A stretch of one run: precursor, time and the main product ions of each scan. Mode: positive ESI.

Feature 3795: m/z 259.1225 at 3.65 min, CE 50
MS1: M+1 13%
56.8319|341 / 57.9452|309 / 63.2238|299 / 143.1351|359 / 144.7004|296 / 145.3408|362 / 167.0730|1000

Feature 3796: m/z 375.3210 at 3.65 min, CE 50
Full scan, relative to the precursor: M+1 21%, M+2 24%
66.0818|863 / 75.3205|949 / 80.7474|1000 / 105.5957|862 / 134.3553|880

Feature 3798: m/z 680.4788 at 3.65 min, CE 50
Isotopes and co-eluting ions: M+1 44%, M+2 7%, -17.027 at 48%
95.2490|1000 / 116.7560|725 / 151.3724|745 / 329.8719|743 / 473.7344|866

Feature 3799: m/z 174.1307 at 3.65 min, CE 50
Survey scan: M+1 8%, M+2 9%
57.0703|803 / 71.3094|683 / 74.2256|614 / 95.6873|757 / 174.1303|1000

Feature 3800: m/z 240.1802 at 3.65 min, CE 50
106.6683|1000 / 136.9270|713 / 192.8839|793

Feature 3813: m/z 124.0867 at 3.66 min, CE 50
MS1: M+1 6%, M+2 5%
122.8624|325 / 124.0397|1000 / 124.0760|619 / 124.0871|627

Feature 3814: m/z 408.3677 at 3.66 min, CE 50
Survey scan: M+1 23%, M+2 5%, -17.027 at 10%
52.9732|897 / 67.0276|673 / 79.6444|700 / 105.1745|1000 / 133.1929|811 / 356.1818|682

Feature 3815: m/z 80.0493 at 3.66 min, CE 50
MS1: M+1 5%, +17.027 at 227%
72.2991|244 / 80.0491|1000

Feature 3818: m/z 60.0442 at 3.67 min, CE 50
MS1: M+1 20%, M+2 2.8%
42.0338|11 / 43.0178|292 / 60.0443|1000

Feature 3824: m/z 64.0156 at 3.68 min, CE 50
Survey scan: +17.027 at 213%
56.8681|1000

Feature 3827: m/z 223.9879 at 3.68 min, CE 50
51.2503|906 / 55.6774|896 / 104.9114|1000 / 121.7103|956 / 134.3140|945 / 214.8994|973

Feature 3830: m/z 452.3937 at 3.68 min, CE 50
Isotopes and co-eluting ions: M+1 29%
89.7515|855 / 115.6090|889 / 124.4067|766 / 129.2310|840 / 137.2518|791 / 153.4702|778 / 176.1483|877 / 396.1454|1000

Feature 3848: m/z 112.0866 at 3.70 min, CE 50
51.2063|817 / 68.8831|759 / 86.5829|823 / 103.7254|1000

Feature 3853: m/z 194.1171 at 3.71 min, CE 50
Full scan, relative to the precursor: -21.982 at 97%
58.0651|372 / 101.0398|294 / 107.0485|243 / 135.0441|1000 / 194.1177|892

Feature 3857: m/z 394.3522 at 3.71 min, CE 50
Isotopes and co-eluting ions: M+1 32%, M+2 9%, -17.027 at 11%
253.8782|660 / 323.2564|1000 / 374.2538|730 / 394.3478|881

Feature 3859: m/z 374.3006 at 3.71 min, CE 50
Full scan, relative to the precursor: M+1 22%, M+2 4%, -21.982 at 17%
50.7476|816 / 51.8231|901 / 59.3982|848 / 86.6767|911 / 91.8103|994 / 105.6780|797 / 143.1992|833 / 153.0832|810 / 225.1436|1000 / 236.4570|827 / 305.9472|959

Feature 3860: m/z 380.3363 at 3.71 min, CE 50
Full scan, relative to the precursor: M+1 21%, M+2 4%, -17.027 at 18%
92.1857|864 / 102.4431|926 / 113.2728|874 / 146.6948|909 / 296.0511|904 / 335.7757|1000

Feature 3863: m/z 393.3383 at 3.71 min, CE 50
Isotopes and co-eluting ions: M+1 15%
65.7403|180 / 72.4634|187 / 80.6262|189 / 124.5311|171 / 135.6297|160 / 251.1665|201 / 322.2533|1000 / 333.8560|176

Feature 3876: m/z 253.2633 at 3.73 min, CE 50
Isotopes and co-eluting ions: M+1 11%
51.3889|176 / 156.1963|168 / 180.6459|178 / 209.2665|178 / 253.2625|1000

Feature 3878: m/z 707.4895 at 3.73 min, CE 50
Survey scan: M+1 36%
160.8704|859 / 224.8243|1000 / 290.8615|892 / 551.2993|998

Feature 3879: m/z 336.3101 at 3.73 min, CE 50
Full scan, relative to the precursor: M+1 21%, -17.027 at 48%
52.0626|1000 / 55.7463|911 / 61.2268|963 / 121.5187|990 / 196.8503|942 / 248.3728|885

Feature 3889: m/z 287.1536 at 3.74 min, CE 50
69.7615|327 / 97.0047|400 / 107.5475|286 / 177.0677|649 / 180.0809|1000

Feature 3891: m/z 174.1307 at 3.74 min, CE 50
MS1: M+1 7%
41.7237|969 / 47.5191|1000 / 94.7948|993

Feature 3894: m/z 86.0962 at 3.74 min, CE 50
70.8913|411 / 86.0965|1000

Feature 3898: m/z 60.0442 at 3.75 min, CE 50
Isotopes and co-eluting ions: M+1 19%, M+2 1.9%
42.0338|12 / 43.0178|306 / 60.0443|1000

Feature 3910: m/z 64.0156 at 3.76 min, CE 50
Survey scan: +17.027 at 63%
45.7432|1000

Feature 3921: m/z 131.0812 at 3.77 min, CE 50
131.1183|1000 / 131.1633|483

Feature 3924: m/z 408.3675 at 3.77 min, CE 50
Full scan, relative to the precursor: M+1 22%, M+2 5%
54.6336|880 / 111.6435|785 / 161.6170|850 / 235.9516|875 / 272.1151|1000

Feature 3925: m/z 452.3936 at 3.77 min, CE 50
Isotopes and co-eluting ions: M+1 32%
50.4449|861 / 53.6854|894 / 95.1133|887 / 96.1515|850 / 130.8046|912 / 405.1694|1000

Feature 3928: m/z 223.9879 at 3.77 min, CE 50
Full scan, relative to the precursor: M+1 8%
58.4819|958 / 59.7653|856 / 60.4860|746 / 67.2784|851 / 79.3800|1000 / 150.2068|919

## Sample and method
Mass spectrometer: Thermo Orbitrap Exploris 240
Run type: blank
Title: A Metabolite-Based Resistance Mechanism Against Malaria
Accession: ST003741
